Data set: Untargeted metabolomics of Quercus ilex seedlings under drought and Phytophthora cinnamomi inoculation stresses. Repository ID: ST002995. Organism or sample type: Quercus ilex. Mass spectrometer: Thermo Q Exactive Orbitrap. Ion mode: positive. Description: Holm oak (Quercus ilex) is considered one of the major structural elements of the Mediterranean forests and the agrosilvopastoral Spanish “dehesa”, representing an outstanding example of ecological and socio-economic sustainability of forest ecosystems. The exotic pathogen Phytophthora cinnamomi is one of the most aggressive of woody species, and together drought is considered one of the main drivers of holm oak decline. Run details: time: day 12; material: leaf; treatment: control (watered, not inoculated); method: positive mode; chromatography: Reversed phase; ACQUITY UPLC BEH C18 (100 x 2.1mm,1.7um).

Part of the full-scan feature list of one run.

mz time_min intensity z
231.1586 8.62 1.1e6 -
847.1830 8.64 3.9e6 1
825.2012 8.64 3.1e6 1
129.1271 8.64 1.4e6 -
533.2949 8.64 1.4e6 -
432.0775 8.64 1.1e6 -
299.1613 8.65 7.7e6 1
221.1168 8.65 3.5e6 -
277.1791 8.65 1.9e6 -
111.1166 8.65 1.9e6 -
294.2058 8.65 1.5e6 -
381.1665 8.65 1.2e6 -
309.2052 8.65 1.1e6 -
425.2502 8.66 3.1e6 1
199.1689 8.66 2.5e6 -
221.1895 8.68 6.0e6 1
140.0679 8.68 1.8e6 -
323.1525 8.68 1.2e6 -
365.2655 8.69 2.8e6 1
367.2812 8.71 9.8e6 1
172.1692 8.71 4.3e6 -
263.1976 8.71 3.1e6 -
423.2345 8.71 2.4e6 -
194.1512 8.71 2.1e6 -
369.2968 8.73 6.9e6 1
135.0796 8.73 2.2e6 -
200.2369 8.75 8.6e6 1
783.5003 8.75 2.2e6 1
329.3043 8.75 1.6e6 1
347.3149 8.75 1.5e6 -
311.2939 8.75 1.5e6 -
490.2788 8.75 1.1e6 -
460.2684 8.76 8.1e6 1
499.1629 8.76 7.4e6 1
281.1379 8.76 5.5e6 1
446.2528 8.76 5.1e6 -
434.1841 8.76 4.7e6 -
476.2634 8.76 4.5e6 1
867.3696 8.76 3.9e6 1
247.5956 8.76 3.0e6 2
